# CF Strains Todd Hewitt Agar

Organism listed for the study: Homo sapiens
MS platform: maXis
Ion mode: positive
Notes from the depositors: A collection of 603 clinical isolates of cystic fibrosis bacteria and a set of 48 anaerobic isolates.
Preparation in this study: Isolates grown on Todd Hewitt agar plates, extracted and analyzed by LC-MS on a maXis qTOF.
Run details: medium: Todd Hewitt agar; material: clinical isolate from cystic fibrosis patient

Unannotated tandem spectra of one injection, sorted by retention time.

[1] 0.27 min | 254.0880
220.0429 5
196.0581 8
195.0569 100
194.0741 7
168.0720 10
167.0692 46
166.0847 5
154.0285 5
140.0274 13
139.0829 4
126.0348 5
125.0352 45
122.0603 16
98.0321 36
97.0493 4

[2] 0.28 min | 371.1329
257.0254 8
255.0880 18
254.0881 100
243.9965 4
237.0687 9
220.0424 4
196.0600 18
195.0566 81
194.0722 18
191.0196 5
176.0135 4
168.0752 5
167.0700 16
166.0818 4
162.0034 6
140.0282 18
119.0542 5
118.0515 63
98.0303 7

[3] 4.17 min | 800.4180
588.3066 35
587.3188 53
440.2520 17
428.2045 15
409.2748 15
392.1969 44
391.1969 100
345.1861 30
344.1811 66
341.2220 15
341.1867 17
310.2071 17
310.1726 17
288.1200 16
244.1279 18
230.1622 17
230.1119 23
229.1530 34
227.0992 16
226.1192 25
217.1306 15
213.1561 17
213.1216 22
199.1070 16
197.1285 19
195.1124 23
169.1324 20
136.0750 16

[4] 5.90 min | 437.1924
437.1936 100
435.2183 9
393.1011 9
379.1833 10
343.1362 11
320.0039 10
302.0314 11
289.1302 9
287.1169 13
271.9972 11
262.1217 11
261.1292 9
259.1243 9
258.9611 9
251.1230 10
243.1262 9
222.0400 9
221.0281 11
210.0466 8
190.9550 10
175.0345 9
166.0580 8
142.9341 11
138.1011 9
132.0026 10
131.0041 9
110.0737 10
99.0776 9

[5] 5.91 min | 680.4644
680.4672 100
652.4163 30
617.2878 36
543.0183 27
532.9850 28
469.1529 34
464.2228 37
457.0083 30
453.1870 40
437.0034 27
424.2567 30
416.1557 30
400.8045 27
382.4575 29
381.0165 35
377.9262 28
371.2318 28
333.2025 36
315.0236 28
253.1495 28
223.2057 36
201.9836 27
183.1453 30
176.0723 39
151.0117 30
135.0069 33
129.9279 30
129.0976 29

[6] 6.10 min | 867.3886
455.1675 15
454.1724 29
453.1683 100
437.1932 18

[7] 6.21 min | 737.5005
737.5004 58
684.7869 10
621.7855 11
574.1747 10
529.0773 10
509.6519 12
493.9507 12
467.2214 11
451.9100 10
444.9599 15
439.2020 10
438.1962 46
437.2569 10
437.1915 100
423.0455 12
416.8737 11
401.0631 11
363.2508 10
360.1519 15
315.1823 11
300.0308 10
297.1008 15
247.0693 10
218.1441 10
185.1009 11
180.0672 10
166.9711 11
149.0200 10

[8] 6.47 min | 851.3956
808.0036 9
797.9710 11
795.5301 11
758.9985 11
758.1498 13
743.9635 15
697.2811 9
677.0315 13
673.0854 11
668.9453 13
637.7988 13
634.0692 13
569.4493 11
540.5193 10
516.9704 11
510.7921 9
505.5222 12
452.8950 10
440.2005 13
438.2033 24
437.1913 100
436.1018 9
419.9720 11
404.9179 11
337.2788 9
321.0215 13
277.9337 13
134.9999 12

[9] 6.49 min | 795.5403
795.5438 100
790.2056 11
702.8870 13
648.0604 12
634.7542 18
566.1705 12
551.5151 14
546.2321 11
532.8691 11
522.4896 18
488.3765 11
433.0387 11
385.1750 9
383.2578 13
379.2521 15
345.0994 10
322.0191 10
302.1343 10
264.9998 16
245.1228 12
227.1457 12
206.0663 12
203.0581 9
188.9828 16
169.0140 11
168.1287 12
147.1183 11
117.0913 11

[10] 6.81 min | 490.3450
490.3429 100
482.3863 31
477.7302 23
475.3391 18
401.3061 22
399.1784 32
382.1271 28
372.1785 42
369.9192 23
353.8855 24
341.2298 25
340.8517 23
339.1582 30
329.1724 22
325.2349 32
298.9816 21
295.2193 25
264.9422 21
261.1892 29
240.9459 28
226.9815 24
209.2321 37
209.0251 29
205.1005 23
202.1136 40
136.0808 50
125.0928 23
114.9656 22

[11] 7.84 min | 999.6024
894.6907 11
822.8884 11
801.9130 12
743.3461 11
618.9337 14
604.3181 13
458.7268 11
406.0722 19
405.1342 12
405.0759 100
387.0645 22
381.3076 13
371.0709 15
369.0562 18
367.2933 11
361.2380 12
338.2691 11
315.0235 12
261.0703 11
261.0400 31
243.0239 10
209.9573 11
207.0073 19
171.0025 20
140.9400 12
127.0369 12
100.9483 10
98.9846 12

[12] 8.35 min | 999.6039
983.0123 6
950.1094 8
943.0880 8
837.9263 7
692.6234 8
664.9675 7
661.3482 6
587.2435 7
519.3605 9
407.0810 7
406.0862 23
405.0804 100
386.0701 7
376.0160 6
370.0723 10
369.0574 23
362.9346 8
361.1514 7
339.8141 6
262.0382 8
261.0381 12
244.0355 8
243.0302 14
207.0052 15
193.0496 8
174.9584 10
109.0293 12
98.9867 10

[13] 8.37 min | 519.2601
519.2632 100
517.3871 6
516.3597 8
514.8039 7
499.3694 6
478.9740 6
471.5158 10
469.1490 7
439.8384 7
425.1133 6
421.2243 7
413.2736 7
403.2819 6
373.6913 6
371.3432 6
365.1746 7
364.1764 6
363.1701 12
349.1041 6
307.1070 11
277.2254 7
277.1128 8
251.0602 6
251.0381 6
184.9740 6
177.0788 7
135.1156 8
135.0024 10

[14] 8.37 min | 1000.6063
904.4278 7
693.8115 7
577.1993 8
554.1326 9
527.2048 7
520.2704 9
496.1317 7
485.0011 8
423.0051 9
407.0781 15
406.0865 30
405.0798 100
370.0608 11
369.1819 8
369.0563 30
366.2391 9
359.0389 9
353.2669 7
315.8217 7
312.8084 8
304.0561 9
262.0415 7
261.0328 14
244.0293 8
225.0123 15
207.0032 11
171.0078 7
127.0370 8

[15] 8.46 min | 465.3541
465.3551 100
444.4478 5
409.2573 7
374.9904 5
368.3464 9
354.2328 6
321.2029 4
311.2977 13
308.0826 6
299.0774 7
295.1915 5
269.0834 6
255.2345 5
255.0694 5
251.1383 5
251.0942 7
227.0320 5
225.9520 8
197.9941 6
194.0891 5
188.9474 5
184.9546 7
184.0770 7
183.9530 6
136.0736 5
134.9998 6
133.0115 6
102.0938 11

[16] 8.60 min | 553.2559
553.2570 100
551.3834 12
550.6342 23
537.0815 11
536.3078 10
509.3912 12
433.2916 9
423.9370 10
419.1779 9
416.7354 11
403.1317 15
402.9401 10
397.3412 11
363.1861 12
336.9684 13
313.2193 13
313.1841 11
299.3114 11
285.1349 10
247.9855 11
247.0191 11
229.0886 10
203.0556 12
176.0694 15
135.0784 10
135.0022 28
120.0878 13
89.0590 14

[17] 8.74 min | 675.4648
675.4645 100
663.4406 9
620.9435 9
599.9180 9
549.4860 9
537.4094 8
527.3005 8
504.1561 9
494.1587 8
448.9781 8
447.2822 11
431.0111 9
424.9574 8
385.2814 9
357.2443 10
348.9554 8
339.1291 11
334.1431 8
327.1415 10
326.2683 8
325.2785 9
305.0273 8
303.0793 8
295.1512 8
272.2072 8
246.0643 10
183.8536 10
174.9662 8

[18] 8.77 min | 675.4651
675.4647 100
673.6529 13
673.3279 11
579.6320 12
545.1462 11
440.3840 17
399.2218 14
390.2917 12
373.0953 13
365.2424 11
352.2155 11
350.3043 12
350.2101 41
344.8451 14
327.2921 15
326.2742 13
325.2722 29
297.2994 13
283.2650 11
265.2478 16
255.1458 13
255.0506 16
196.8602 14
190.0477 12
184.0664 15
174.1387 17
137.1519 16
103.0745 14

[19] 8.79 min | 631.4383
631.4391 100
629.4522 7
628.4152 10
623.0845 7
596.7516 10
549.3967 9
529.2416 9
489.3530 8
455.1781 7
448.8596 7
369.3570 11
331.3396 8
329.1937 8
327.2237 9
323.1585 7
313.1173 11
286.2740 8
285.2713 9
252.2770 12
252.0024 7
243.1167 8
219.2699 11
186.1191 8
177.1076 9
162.0527 7
149.0538 10
134.9999 9
132.1030 7

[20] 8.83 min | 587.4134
587.4121 100
584.3902 9
571.2732 8
566.3425 8
553.3325 8
517.1339 7
479.2393 11
465.9723 7
441.3530 7
431.1556 11
417.2435 10
389.7347 7
386.9181 9
370.9180 10
343.1606 10
337.9623 10
331.1737 8
321.2713 11
320.8119 12
310.3100 12
305.0169 12
284.2671 8
249.8740 12
242.8444 15
233.0295 17
200.9453 8
195.1156 7
135.1179 7

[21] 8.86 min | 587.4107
587.4112 100
585.3735 9
585.2305 8
584.5671 12
552.3220 13
543.3606 10
491.5409 9
460.3243 8
459.3109 9
406.2108 11
376.2427 11
371.2429 8
337.2275 9
335.2591 9
330.0707 8
329.2080 8
298.2461 9
290.9785 9
285.2758 12
285.1986 11
265.2624 11
264.8513 9
230.1218 8
227.1160 11
130.1544 10
120.0072 9
106.9818 10
90.9811 10

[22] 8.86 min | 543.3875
543.3864 100
541.5464 6
540.5357 10
501.3561 9
484.6632 6
482.3727 6
459.3396 7
445.7482 6
411.2426 6
356.9883 7
312.2947 7
312.2385 6
261.1182 7
257.3000 7
257.2666 6
256.2591 7
223.0896 9
222.1701 5
206.1150 8
203.0867 7
184.8871 7
176.0668 7
140.1503 9
135.0045 6
129.0568 7
125.0949 7
118.0164 6
114.0953 7

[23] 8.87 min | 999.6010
783.9269 8
641.0359 7
577.5278 11
483.1283 7
455.2543 8
411.3111 7
407.0847 12
406.0829 33
405.1324 13
405.0807 100
388.0880 6
387.0543 7
370.0685 7
369.1430 7
369.0543 44
368.8299 9
358.9591 8
337.0925 9
254.0134 7
243.0264 10
222.1849 6
216.9389 8
208.0144 7
207.0027 12
177.0494 7
110.0340 8
109.0302 7
98.9825 9

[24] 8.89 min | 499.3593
499.3604 100
497.5976 4
497.3803 5
497.2739 7
497.2074 6
496.3213 9
463.3105 6
461.3230 10
460.4140 9
458.4880 6
457.2586 7
454.1353 5
407.2493 7
386.2062 4
383.1472 7
341.2736 8
323.7771 5
320.7971 7
312.1191 5
238.1550 7
142.9435 7
115.0913 6

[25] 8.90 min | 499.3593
499.3604 100
497.2913 3
476.8315 3
448.9445 5
435.1978 3
406.6724 3
405.2505 3
396.8229 2
393.3536 4
391.6601 3
385.6913 4
375.3108 3
366.2885 2
353.2278 3
333.1809 4
306.8807 2
296.8929 5
289.1034 4
259.3037 3
253.7288 3
223.0989 3
213.1031 4
207.0783 3
196.8661 4
184.8902 3
181.0530 4
175.0346 3
166.9790 3

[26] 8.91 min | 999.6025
996.6840 8
887.4694 7
742.7938 9
685.4431 10
579.5227 7
523.4276 8
519.2562 7
472.9413 10
406.0839 22
405.0820 100
404.7664 8
385.0435 7
369.1013 8
369.0554 28
362.2818 8
360.9171 10
357.2256 10
337.2391 10
335.2597 9
306.0246 8
295.1649 8
284.8132 8
270.0795 7
261.0371 9
243.0252 26
207.0051 13
127.0392 8
87.0446 10

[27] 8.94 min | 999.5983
882.5364 10
798.1735 11
766.9993 10
406.0844 25
405.1344 12
405.0762 100
387.0726 13
370.0567 16
369.1166 13
369.0577 29
366.9047 13
360.8866 11
339.2423 11
334.2083 13
334.1683 10
333.0572 21
304.0661 16
299.7382 11
270.0107 12
261.0735 12
261.0348 16
243.0254 15
225.0193 13
207.0076 22
191.9131 16
109.0271 17
98.9865 15
93.9746 14

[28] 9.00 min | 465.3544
465.3528 100
463.4263 9
463.3593 5
463.2561 6
423.3153 5
405.2221 5
395.9240 7
364.2327 7
354.2420 7
353.2281 16
341.3031 5
339.0006 6
313.9799 5
263.2138 9
256.8221 5
241.1402 5
239.0087 5
225.0478 5
225.0120 8
223.0630 6
218.1764 6
195.1265 5
176.0616 5
140.0798 6
137.1286 5
135.0831 8
135.0023 5
93.0691 5

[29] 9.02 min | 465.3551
465.3550 100
463.4312 4
463.1916 4
463.1017 4
462.7638 4
459.9286 4
459.6857 5
445.2834 4
393.1803 4
387.2389 4
373.1612 4
355.7843 6
354.2249 4
353.2283 11
330.8410 4
325.2746 4
300.8202 4
299.2260 6
283.2621 5
230.2519 6
199.9603 4
159.1132 6
130.8769 5
126.0464 5
123.1109 4
119.0924 6
101.0563 4
99.0440 6

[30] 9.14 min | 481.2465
481.2457 100
479.5432 12
479.3691 10
479.3256 9
438.2589 10
426.1788 9
425.1861 11
421.2561 10
421.1909 9
360.8070 9
347.2820 12
346.9931 6
346.2344 14
341.9201 10
325.2345 12
299.2666 7
283.2615 7
277.0891 10
275.0710 8
262.0056 9
256.2583 14
235.0452 12
153.1098 11
136.9261 10
134.9999 20
109.0997 13
91.0492 11
80.9493 16

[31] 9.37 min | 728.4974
728.4929 19
687.4421 28
686.4389 42
685.5464 5
685.4387 100
534.8362 4
349.2450 4
341.3070 4
325.1560 5
258.1556 5
210.1187 4
186.1252 9
184.0685 5
175.1324 9
157.1233 4
117.0886 8
87.0483 6
86.8907 6

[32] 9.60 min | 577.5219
577.5291 10
575.4087 8
574.4645 8
555.3734 7
550.4326 8
539.3099 10
538.3109 27
538.0780 6
537.3106 100
527.3052 8
515.4310 7
484.7253 7
468.2882 7
450.9602 9
443.3098 8
403.2202 6
399.9615 6
339.2536 6
311.2949 6
289.0223 8
276.2366 7
247.2426 8
177.1291 6
176.0618 13
174.9794 8
120.0793 9
109.1082 8
89.0667 8

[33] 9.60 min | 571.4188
571.4164 100
568.5744 12
567.5449 4
561.4379 4
523.5186 3
504.0492 4
475.3135 3
453.0565 4
395.3077 4
377.2313 3
375.0722 3
325.3929 4
313.3215 4
286.3014 4
284.8200 4
264.8583 4
263.1142 5
233.0901 4
188.1045 5
185.0849 3
166.9816 4
146.1175 4
142.9414 3
133.0921 4
131.1089 4
117.0923 4
111.1401 4
109.0999 3

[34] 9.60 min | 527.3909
527.3929 100
525.2609 3
523.6050 3
487.3945 3
473.7242 3
470.5451 3
459.7240 3
427.2679 3
414.3291 4
388.2488 4
373.8912 3
359.8002 4
325.2029 3
314.9674 3
311.2868 5
302.1249 4
283.2654 3
271.1555 4
258.8206 4
255.1653 3
243.1326 3
238.9015 3
224.2406 4
210.1189 4
185.9052 3
185.8863 3
184.8839 5
138.1340 3

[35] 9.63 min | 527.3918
527.3913 100
525.4076 2
524.3829 2
493.9641 3
479.1783 2
461.7378 3
443.9543 3
434.4350 2
412.0498 2
404.2106 2
403.2040 2
393.3180 2
388.2760 2
383.3405 2
382.6986 2
368.1969 2
353.1268 3
343.1826 2
337.8745 2
325.2600 3
312.8011 2
297.1490 2
239.2271 2
217.1090 2
210.0496 3
184.8901 2
125.0995 2
105.0742 3

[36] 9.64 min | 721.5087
719.4843 11
717.4890 8
686.4460 12
685.4358 100
681.4723 8
664.9313 8
664.4687 9
663.4495 21
644.9989 8
608.4086 11
607.3901 20
552.3369 23
551.3257 16
495.2626 12
469.7948 8
466.7620 10
439.3297 7
397.2690 10
365.9270 7
301.2374 8
291.2264 8
255.1461 8
251.1734 9
244.1689 9
184.0783 8
170.9817 7
117.0888 9
86.0976 8

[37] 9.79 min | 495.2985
495.2995 100
493.5408 8
493.3517 11
493.2220 15
477.4207 8
460.8187 7
451.3135 10
335.2588 10
324.7790 7
324.1309 8
323.9591 9
289.2479 11
279.8023 9
275.7767 8
251.0500 11
243.3024 9
233.1804 9
208.8810 10
202.8939 12
192.9717 11
186.9632 12
181.9523 10
173.1979 11
163.0587 7
159.0425 8
149.0269 9
124.0365 9
107.9667 10

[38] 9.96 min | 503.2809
503.2816 100
501.3742 16
495.3297 10
485.2980 11
463.3019 13
459.2842 10
457.2865 20
427.3123 11
399.2248 11
393.9998 10
375.3102 10
364.2476 11
325.1270 18
302.2003 10
289.1434 13
283.2548 12
265.0584 12
261.1921 14
258.8712 11
219.0580 12
192.9057 21
191.8634 13
177.0679 12
152.0760 10
141.0201 14
123.0401 13
107.9648 14
87.0463 13

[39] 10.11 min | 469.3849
469.3823 100
467.5345 7
467.3314 10
466.5421 13
466.3717 7
443.1538 6
429.3321 7
425.3091 6
356.0835 8
354.3376 11
347.7896 6
316.6977 8
299.1461 7
298.1327 8
297.2444 10
287.1658 6
280.8342 7
242.9585 12
220.2098 8
213.0098 10
206.8976 8
205.1913 7
191.1783 9
184.8873 9
180.9135 9
176.0271 10
136.0064 9
95.0858 9

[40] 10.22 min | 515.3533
515.3528 100
513.4094 25
512.4993 16
512.3127 18
501.2992 17
482.2993 18
359.8266 15
348.7884 17
336.8231 16
318.7963 16
284.2773 22
283.2955 15
283.2597 77
272.2532 17
258.2580 17
257.2672 16
257.2080 16
256.2602 32
252.7513 16
241.0880 15
238.2505 18
237.8855 22
228.2263 16
221.8151 16
219.8712 18
183.0540 18
159.1157 16
90.9754 20

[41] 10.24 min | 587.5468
587.5465 100
585.5569 5
585.3706 5
585.2285 6
559.9076 6
492.3747 5
474.3514 5
461.3618 5
459.2968 5
433.3210 6
412.2841 6
409.6723 5
403.7869 5
373.1801 5
331.2748 5
286.8261 6
284.2832 7
282.2748 6
281.3046 5
273.0802 5
245.8428 6
226.9575 6
226.2154 6
190.8969 5
184.9846 7
176.0604 7
175.1344 5
134.9977 6

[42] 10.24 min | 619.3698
619.3648 100
617.5963 15
617.4653 17
617.3936 14
617.3174 19
616.5900 21
603.7850 15
579.3628 21
573.3604 31
549.1223 17
535.3925 16
433.3458 16
422.8984 14
364.8857 16
363.1864 14
354.8584 15
317.9199 15
296.0054 14
285.8069 13
251.1828 17
240.1073 14
239.8978 16
200.9959 14
198.8569 14
175.1318 14
142.9507 16
132.9888 17
87.0427 16

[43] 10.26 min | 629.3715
629.3714 100
627.6332 9
577.6475 7
461.3956 7
437.1818 9
404.9259 8
398.9835 8
387.0544 10
371.2621 9
371.2238 9
356.4252 7
356.0575 8
340.0335 8
322.0125 7
309.1306 7
295.9197 9
285.8168 9
284.8109 8
283.1679 10
265.1848 9
261.1794 8
260.0241 7
215.1186 11
189.0815 10
184.8845 9
175.1317 7
173.1092 11
133.0850 10

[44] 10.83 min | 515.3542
515.3513 100
513.5036 37
513.3824 12
512.5051 17
498.0724 11
497.2963 11
469.3224 12
447.4457 12
379.3921 10
344.0888 11
330.2767 11
323.2051 12
317.0837 11
289.1571 12
284.2720 19
283.2627 19
257.2654 13
256.2638 24
239.1101 12
227.2120 14
197.0751 11
184.8936 11
176.0608 18
175.0346 11
138.9949 14
135.0046 17
101.0721 12
88.0769 14

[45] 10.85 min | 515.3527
515.3524 100
513.4026 16
513.3569 14
513.1903 11
512.5026 21
472.3189 10
469.3106 14
401.2307 10
400.8286 9
355.8404 12
344.2478 11
336.8102 13
311.1229 9
285.2964 11
284.2632 11
283.2610 9
259.1340 10
257.2639 14
256.2622 19
250.9215 10
247.0226 9
216.0091 10
175.0332 10
161.0246 13
151.0288 11
146.9066 11
140.9542 10
103.0544 10

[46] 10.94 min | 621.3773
619.4492 25
619.3679 75
618.4492 10
592.3801 14
591.4031 10
585.3756 10
555.3845 10
554.3966 25
553.3890 78
516.2977 12
510.9814 15
504.3971 10
373.1226 12
347.2159 12
320.0005 14
313.1794 100
313.0755 11
311.2947 10
281.2947 10
260.0083 12
244.8372 9
217.8272 11
175.0398 13
166.1195 10
137.0589 11
133.1035 10
132.9912 11
61.9017 10

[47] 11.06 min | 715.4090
715.4058 12
674.3707 9
671.4032 36
670.4048 54
669.4067 100
666.9677 9
647.5458 9
635.5572 9
543.6763 8
451.6989 9
398.7495 8
382.8580 11
342.0639 9
341.1799 8
323.1767 9
299.1501 8
289.0964 8
288.0867 8
284.9036 9
243.8428 9
239.8455 8
218.9141 8
215.1655 9
193.1544 9
184.8900 10
175.0476 8
132.9843 8
99.0776 10

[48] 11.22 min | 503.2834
503.2828 100
501.3443 20
500.8953 10
478.3139 12
459.3925 11
458.2870 10
457.2839 36
452.7655 12
399.2590 9
371.1601 9
368.9383 11
349.1865 15
341.1684 10
286.9987 11
274.1102 14
270.8811 11
254.8833 9
252.8751 13
242.8480 11
235.0279 12
230.0714 11
177.0686 12
176.0642 20
175.0560 10
165.0200 11
162.0457 10
135.0038 11
97.0992 13

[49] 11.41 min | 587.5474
587.5483 100
539.9653 7
523.2226 6
474.9101 5
459.3231 6
445.3082 6
439.4045 6
437.2861 7
423.0211 5
407.0772 6
332.8216 6
327.0802 6
325.8841 5
310.2993 5
293.1327 6
289.0052 5
270.9679 6
256.9656 6
256.9131 5
247.0350 6
246.1422 5
226.9471 6
216.9231 5
184.8832 5
176.0643 5
135.0045 13
132.9841 9
130.1659 10

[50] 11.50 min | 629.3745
629.3727 100
627.5899 6
626.3057 6
545.3564 7
496.8675 8
496.2757 9
456.3888 10
455.5398 8
442.2644 7
426.8862 7
375.1457 7
369.3924 6
357.9289 6
355.1212 8
337.9617 8
296.8953 6
291.2201 8
287.0859 8
260.9616 7
218.9204 9
204.0573 7
176.0594 6
158.9641 7
146.9984 8
135.0903 9
117.0900 7
107.9651 9
65.0597 9

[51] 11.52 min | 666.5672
664.4464 11
663.4584 11
646.4142 10
630.3641 36
629.3758 100
606.4806 10
578.5191 31
496.1631 12
475.2922 10
468.1811 12
434.0048 12
393.8904 10
384.3029 11
373.0233 11
368.2890 10
341.2891 10
339.2961 17
313.2835 11
268.9670 11
265.3084 10
237.0005 10
226.2218 11
184.0722 11
158.9665 11
134.9993 10
103.0142 10
86.0977 18
85.1027 11
